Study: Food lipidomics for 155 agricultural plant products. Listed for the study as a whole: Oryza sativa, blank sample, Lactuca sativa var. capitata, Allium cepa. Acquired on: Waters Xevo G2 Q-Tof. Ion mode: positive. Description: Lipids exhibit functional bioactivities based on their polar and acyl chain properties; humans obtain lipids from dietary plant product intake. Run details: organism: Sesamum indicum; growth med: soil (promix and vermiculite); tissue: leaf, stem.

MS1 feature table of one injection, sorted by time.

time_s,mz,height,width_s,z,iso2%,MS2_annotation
14,725.219,2.5e3,2,1,-,
14,517.069,1.1e4,5,1,10,
14,459.088,8.5e3,5,1,-,
14,760.362,5.0e3,6,1,-,
14,837.338,4.4e3,5,1,10,
14,810.308,3.4e3,3,1,-,
15,642.235,1.2e4,5,1,-,
15,471.147,9.2e3,5,-,-,
15,317.064,6.9e3,8,1,-,
15,663.162,6.2e3,5,1,-,
15,691.197,4.9e3,4,-,-,
15,802.371,4.3e3,6,1,-,
15,641.167,3.2e3,7,-,-,
16,479.116,1.9e4,8,1,6,C22H23O12+
16,325.091,9.3e3,7,1,5,
16,705.356,4.5e3,3,-,-,
16,625.195,2.7e3,4,-,-,
16,138.056,2.7e3,5,-,-,
16,339.105,2.2e3,6,-,-,
17,297.035,3.6e4,4,1,-,
17,163.039,6.3e3,7,1,11,
17,684.425,4.4e3,9,-,-,
17,463.122,2.9e3,8,1,-,
17,670.268,2.0e3,8,-,-,
18,241.070,1.4e4,6,1,-,C11H13O6+
18,281.062,5.7e3,4,-,-,
18,223.060,5.2e3,6,1,14,
18,209.045,4.2e3,6,1,-,
18,209.081,3.8e3,8,-,-,
18,195.066,2.0e3,5,-,-,
18,181.048,1.7e3,6,-,-,
19,327.205,1.1e4,6,-,-,
19,165.102,5.9e3,5,-,-,
19,200.071,4.2e3,6,1,-,
19,553.225,3.1e3,8,-,-,
19,301.069,2.1e3,7,-,-,
20,202.122,8.9e3,4,1,-,
20,197.117,3.7e3,6,-,-,
21,208.133,5.5e3,7,1,-,
21,171.150,1.8e3,8,-,-,
22,345.095,9.2e3,5,1,-,
22,225.149,1.9e3,4,-,-,
23,359.111,4.2e4,8,1,4,
26,283.179,3.5e3,9,-,-,
27,181.123,2.7e3,8,1,-,
27,199.179,2.4e3,8,-,-,
28,315.085,4.1e3,9,-,-,
28,181.121,2.8e3,9,-,-,
29,199.132,2.3e3,8,-,-,
30,331.113,2.6e3,8,-,-,
31,329.100,3.4e4,9,1,-,
39,225.196,6.5e3,9,1,-,
39,353.099,1.9e3,10,-,-,
41,213.149,3.8e3,8,-,-,
42,181.122,3.0e3,9,-,-,
47,269.200,2.5e3,8,-,-,
47,227.064,4.2e3,8,-,-,
47,299.091,3.4e3,8,-,-,
48,267.185,5.6e3,6,-,-,
48,268.191,3.2e3,6,-,-,
50,353.101,6.3e3,7,-,-,
52,506.383,7.0e3,17,-,-,
54,507.389,1.9e3,13,-,-,
55,227.164,1.5e4,8,1,-,
55,181.122,6.8e3,8,-,-,
55,324.235,2.6e3,9,1,-,
56,299.176,2.8e3,7,-,-,
57,452.321,1.1e4,8,-,-,
59,435.291,1.8e3,8,-,-,
61,453.334,1.4e4,14,-,-,
61,511.338,2.2e3,17,-,-,
63,435.320,2.2e3,5,-,-,
64,454.338,4.2e3,16,-,-,
64,471.346,7.7e3,10,1,-,
65,489.357,7.4e3,9,1,-,
68,353.102,4.2e3,8,-,-,
68,600.413,2.6e3,14,-,-,
70,599.409,6.2e3,14,-,-,
74,325.191,2.3e3,5,-,-,
75,105.000,3.4e3,6,1,5,
76,453.337,2.8e3,7,1,-,
76,235.044,1.9e3,6,-,-,
76,309.118,1.1e4,6,1,14,
76,161.063,2.9e3,5,-,-,
77,316.283,2.8e3,7,-,-,
78,149.023,3.8e3,7,-,-,
81,281.164,2.5e4,6,1,-,
81,665.402,2.3e3,7,1,11,
90,318.299,9.8e3,5,-,-,
90,410.275,1.8e3,6,1,-,
91,353.265,2.1e3,5,-,-,
91,319.303,2.2e3,5,-,-,
92,409.273,7.6e3,5,-,-,
93,211.122,2.7e3,5,-,-,
93,267.185,5.6e3,7,-,-,
94,268.193,5.8e3,7,1,-,
97,520.333,2.0e3,2,-,-,
97,506.295,2.6e3,6,-,-,
97,583.412,3.0e3,12,-,-,
103,520.339,4.3e3,5,1,-,
